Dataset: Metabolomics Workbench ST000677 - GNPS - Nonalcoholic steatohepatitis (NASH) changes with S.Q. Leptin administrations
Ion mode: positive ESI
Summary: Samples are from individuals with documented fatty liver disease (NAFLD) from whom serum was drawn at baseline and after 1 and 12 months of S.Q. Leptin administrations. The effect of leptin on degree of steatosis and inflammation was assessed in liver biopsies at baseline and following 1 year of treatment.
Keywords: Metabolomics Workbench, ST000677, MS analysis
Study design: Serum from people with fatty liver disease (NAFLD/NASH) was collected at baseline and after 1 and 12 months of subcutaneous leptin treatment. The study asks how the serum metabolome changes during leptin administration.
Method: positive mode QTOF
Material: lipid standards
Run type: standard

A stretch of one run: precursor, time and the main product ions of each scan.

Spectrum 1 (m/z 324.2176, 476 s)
86.0997 ... 0.03
149.0227 ... 0.55
205.0868 ... 0.24
279.1635 ... 0.61
307.2414 ... 0.06
324.2160 ... 1.00

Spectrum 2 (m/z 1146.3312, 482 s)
281.0504 ... 0.03
341.0172 ... 0.03
355.0692 ... 0.11
371.0999 ... 0.12
429.0881 ... 0.10
445.1193 ... 0.08
503.1055 ... 0.04
519.1384 ... 0.02
1111.2892 ... 0.13
1146.3270 ... 1.00

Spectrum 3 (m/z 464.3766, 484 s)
74.0985 ... 0.86
207.0286 ... 0.04
341.0158 ... 0.14
343.0119 ... 0.09
429.0874 ... 0.04
431.0979 ... 0.06
447.1246 ... 0.25
447.2053 ... 0.04
464.3710 ... 1.00

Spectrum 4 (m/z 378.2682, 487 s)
83.0871 ... 0.12
100.1124 ... 1.00
149.0222 ... 0.05
162.0070 ... 0.04
240.9473 ... 0.05
256.9608 ... 0.09
279.0963 ... 0.07
317.9001 ... 0.10
343.2192 ... 0.06
378.2629 ... 0.90

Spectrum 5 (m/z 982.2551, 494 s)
281.0523 ... 0.03
297.0837 ... 0.02
341.0151 ... 0.04
355.0685 ... 0.13
371.1019 ... 0.15
429.0860 ... 0.06
445.1189 ... 0.11
503.1085 ... 0.02
519.1398 ... 0.02
982.2609 ... 1.00

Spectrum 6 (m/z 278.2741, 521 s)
98.9754 ... 0.30
149.0232 ... 1.00
158.0122 ... 0.80
205.0864 ... 0.48
218.0310 ... 0.05
218.0693 ... 0.10
243.1208 ... 0.07
261.2412 ... 0.06

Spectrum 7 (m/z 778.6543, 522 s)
221.0472 ... 0.14
237.0419 ... 0.06
461.2921 ... 0.04
473.3290 ... 0.22
491.3409 ... 0.06
713.5850 ... 0.04
725.6090 ... 0.08
743.6232 ... 0.94
761.6333 ... 0.12
778.6562 ... 1.00

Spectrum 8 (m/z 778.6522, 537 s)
221.0479 ... 0.13
237.0407 ... 0.04
461.2914 ... 0.04
473.3310 ... 0.22
491.3415 ... 0.06
579.5312 ... 0.04
725.6125 ... 0.08
743.6208 ... 0.93
761.6304 ... 0.17
778.6558 ... 1.00

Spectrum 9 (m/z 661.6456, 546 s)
346.3363 ... 0.07
360.3523 ... 0.07
626.6100 ... 1.00
661.6485 ... 0.13

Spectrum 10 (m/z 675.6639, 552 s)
360.3519 ... 0.61
640.6280 ... 1.00
658.6390 ... 0.04
675.6645 ... 0.28

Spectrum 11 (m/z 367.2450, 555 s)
88.1132 ... 1.00
89.1163 ... 0.36
322.3139 ... 0.04

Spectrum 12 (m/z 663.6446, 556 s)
383.1379 ... 0.07
439.2033 ... 0.16
495.2637 ... 0.62
551.3269 ... 0.57
607.3856 ... 0.89
663.6425 ... 1.00

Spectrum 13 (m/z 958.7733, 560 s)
301.1407 ... 0.25
680.6196 ... 1.00
958.7689 ... 0.42

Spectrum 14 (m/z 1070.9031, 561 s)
413.2634 ... 0.79
680.6150 ... 1.00
1070.8969 ... 0.91

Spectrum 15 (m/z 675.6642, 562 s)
360.3526 ... 0.15
640.6286 ... 1.00
675.6625 ... 0.12

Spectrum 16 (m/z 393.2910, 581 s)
71.0875 ... 0.04
149.0232 ... 0.91
150.0268 ... 0.88
151.0284 ... 0.52
167.0334 ... 0.12
168.0372 ... 0.12
169.0382 ... 0.10
280.1629 ... 0.10
281.1642 ... 0.12
393.2916 ... 1.00

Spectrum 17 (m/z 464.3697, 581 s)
74.0976 ... 0.71
88.1153 ... 0.03
223.0638 ... 0.04
341.0247 ... 0.05
343.0125 ... 0.09
429.0871 ... 0.10
431.0854 ... 0.07
447.1168 ... 0.13
464.3757 ... 1.00

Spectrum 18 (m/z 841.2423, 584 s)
223.0629 ... 0.19
281.0559 ... 0.38
341.0140 ... 0.36
355.0610 ... 0.99
355.0772 ... 0.21
371.0993 ... 1.00
429.0882 ... 0.76
445.1157 ... 0.24
503.0950 ... 0.29
596.8203 ... 0.24

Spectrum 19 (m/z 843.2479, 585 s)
267.0036 ... 0.54
281.0542 ... 0.47
355.0684 ... 1.00
371.0965 ... 1.00
373.1022 ... 0.86
445.1339 ... 0.70
739.0292 ... 0.62
783.0043 ... 0.42
783.2097 ... 0.42
785.6289 ... 0.42

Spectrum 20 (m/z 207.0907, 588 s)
65.9281 ... 0.17
80.9484 ... 0.52
105.0292 ... 0.30
124.9388 ... 0.46
149.0223 ... 0.26
150.0222 ... 0.21
151.0233 ... 0.71
165.9598 ... 1.00
165.9724 ... 0.74
191.0031 ... 0.23

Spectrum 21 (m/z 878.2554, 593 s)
223.0634 ... 0.07
281.0504 ... 0.16
297.0835 ... 0.07
341.0192 ... 0.12
355.0685 ... 0.44
371.0999 ... 0.47
429.0888 ... 0.23
445.1166 ... 0.22
503.1042 ... 0.07
878.2555 ... 1.00

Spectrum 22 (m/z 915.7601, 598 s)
281.0513 ... 0.13
341.0167 ... 0.10
355.0702 ... 0.35
356.0695 ... 0.09
371.1013 ... 0.37
372.1018 ... 0.09
429.0889 ... 0.17
445.1203 ... 0.17
446.1210 ... 0.06
915.7659 ... 1.00

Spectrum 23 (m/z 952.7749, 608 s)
281.0502 ... 0.29
341.0186 ... 0.32
355.0701 ... 0.97
371.1010 ... 0.86
429.0879 ... 0.43
445.1221 ... 0.49
621.2936 ... 0.31
845.5424 ... 1.00
875.5889 ... 0.35
905.6347 ... 0.32

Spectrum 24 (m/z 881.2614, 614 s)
576.8013 ... 0.11
577.8083 ... 0.12
578.8160 ... 0.12
579.8237 ... 0.08
580.8288 ... 0.04
608.8604 ... 0.07
609.8686 ... 0.06
610.8665 ... 0.05
611.8741 ... 0.05
881.2653 ... 1.00

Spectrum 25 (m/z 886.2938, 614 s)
580.8309 ... 0.04
581.8356 ... 0.44
582.8386 ... 0.04
612.8866 ... 0.02
613.8916 ... 0.24
614.8962 ... 0.02
886.2956 ... 1.00

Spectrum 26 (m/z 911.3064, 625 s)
605.8343 ... 0.01
606.8444 ... 0.14
607.8525 ... 0.15
608.8582 ... 0.13
609.8643 ... 0.09
610.8716 ... 0.10
611.8776 ... 0.07
612.8860 ... 0.04
613.8910 ... 0.01
911.3050 ... 1.00

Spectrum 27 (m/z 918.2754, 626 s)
611.9322 ... 0.05
612.8846 ... 0.35
613.8906 ... 1.00
614.8986 ... 0.35
615.8934 ... 0.06
915.4213 ... 0.04

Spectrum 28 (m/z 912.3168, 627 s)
606.8450 ... 0.03
607.8532 ... 0.31
608.8594 ... 0.35
609.8655 ... 0.32
610.8719 ... 0.24
611.8781 ... 0.18
612.8837 ... 0.11
613.8885 ... 0.05
912.3133 ... 1.00

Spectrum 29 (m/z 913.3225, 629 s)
607.8502 ... 0.04
608.8600 ... 0.34
609.8666 ... 0.39
610.8719 ... 0.34
611.8785 ... 0.23
612.8851 ... 0.15
613.8903 ... 0.07
913.3197 ... 1.00

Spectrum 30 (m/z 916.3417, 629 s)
610.8723 ... 0.14
611.8772 ... 0.65
612.8834 ... 0.63
613.8898 ... 0.38
614.8936 ... 0.06
913.4180 ... 0.03
916.3364 ... 1.00

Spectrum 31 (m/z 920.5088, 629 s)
612.8828 ... 0.04
613.8913 ... 0.42
614.8946 ... 0.89
615.8976 ... 1.00
616.9014 ... 0.07

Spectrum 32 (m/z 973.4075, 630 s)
74.0962 ... 0.06
973.4020 ... 1.00

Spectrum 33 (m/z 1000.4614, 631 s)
100.1117 ... 0.13
102.1294 ... 0.29
371.1074 ... 0.15
614.8837 ... 0.18
614.9100 ... 0.18
915.2563 ... 0.32
918.2643 ... 1.00
918.2928 ... 0.23
918.3233 ... 0.14
940.2186 ... 0.11

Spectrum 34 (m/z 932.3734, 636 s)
611.8798 ... 0.07
612.8871 ... 0.07
613.8942 ... 0.02
626.8975 ... 0.02
627.9089 ... 0.15
628.9139 ... 0.14
629.9193 ... 0.06
630.9238 ... 0.01
932.3648 ... 1.00

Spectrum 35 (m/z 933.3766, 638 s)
612.8844 ... 0.10
613.8965 ... 0.08
627.9104 ... 0.02
628.9090 ... 0.19
628.9535 ... 0.01
629.9163 ... 0.10
829.4414 ... 0.02
873.0825 ... 0.01
873.4158 ... 0.01
933.3708 ... 1.00

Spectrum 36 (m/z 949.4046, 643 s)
612.8843 ... 0.12
613.8896 ... 0.08
643.9326 ... 0.02
644.9418 ... 0.25
645.9451 ... 0.14
949.4025 ... 1.00

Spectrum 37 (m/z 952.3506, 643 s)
613.8939 ... 0.03
614.8916 ... 0.05
615.9058 ... 0.06
645.9496 ... 0.04
646.9550 ... 0.11
647.9545 ... 0.10
648.9803 ... 0.01
863.5452 ... 0.01
949.3221 ... 0.01
952.3497 ... 1.00

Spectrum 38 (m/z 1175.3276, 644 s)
281.0492 ... 0.04
355.0732 ... 0.17
357.0715 ... 0.04
371.0992 ... 0.20
372.1113 ... 0.05
430.0941 ... 0.04
445.1118 ... 0.09
955.3427 ... 0.06
1090.4064 ... 0.07
1175.3289 ... 1.00

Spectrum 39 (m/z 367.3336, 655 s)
88.1134 ... 1.00
89.1167 ... 0.35
367.3351 ... 0.31

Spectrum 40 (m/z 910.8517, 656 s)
59.0630 ... 0.03
579.5339 ... 0.10
580.5369 ... 0.21
850.7943 ... 0.02
910.8588 ... 1.00

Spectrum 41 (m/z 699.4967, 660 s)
579.5334 ... 0.16
601.5143 ... 0.22
699.4905 ... 1.00

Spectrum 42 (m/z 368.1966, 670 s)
88.1127 ... 1.00
89.1162 ... 0.58
90.1204 ... 0.06
199.9631 ... 0.05
368.1949 ... 0.04

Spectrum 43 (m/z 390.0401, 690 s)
149.0253 ... 0.25
276.8950 ... 0.23
294.9153 ... 0.71
304.9628 ... 0.04
312.9309 ... 0.04
349.0641 ... 0.56
355.0681 ... 1.00
355.2515 ... 0.04
355.2834 ... 0.26

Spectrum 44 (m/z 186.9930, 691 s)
85.9452 ... 0.12
88.0210 ... 0.05
104.9925 ... 1.00
123.0835 ... 0.09
127.9539 ... 0.34
128.9625 ... 0.06
145.9648 ... 0.10
169.0958 ... 0.04
169.9659 ... 0.44
186.9951 ... 0.57

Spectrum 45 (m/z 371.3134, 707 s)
59.0627 ... 0.29
88.1145 ... 0.10
111.0456 ... 0.10
129.0546 ... 0.30
147.0643 ... 0.11
166.9514 ... 0.21
266.9904 ... 0.15
268.9765 ... 1.00
355.0748 ... 0.13
371.3142 ... 0.73

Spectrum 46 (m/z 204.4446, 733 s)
95.0871 ... 0.07
103.9559 ... 0.15
123.0806 ... 0.23
127.9556 ... 0.62
149.0241 ... 0.19
151.0757 ... 0.12
169.0859 ... 0.40
169.9659 ... 1.00
186.9926 ... 0.66
187.0955 ... 0.23
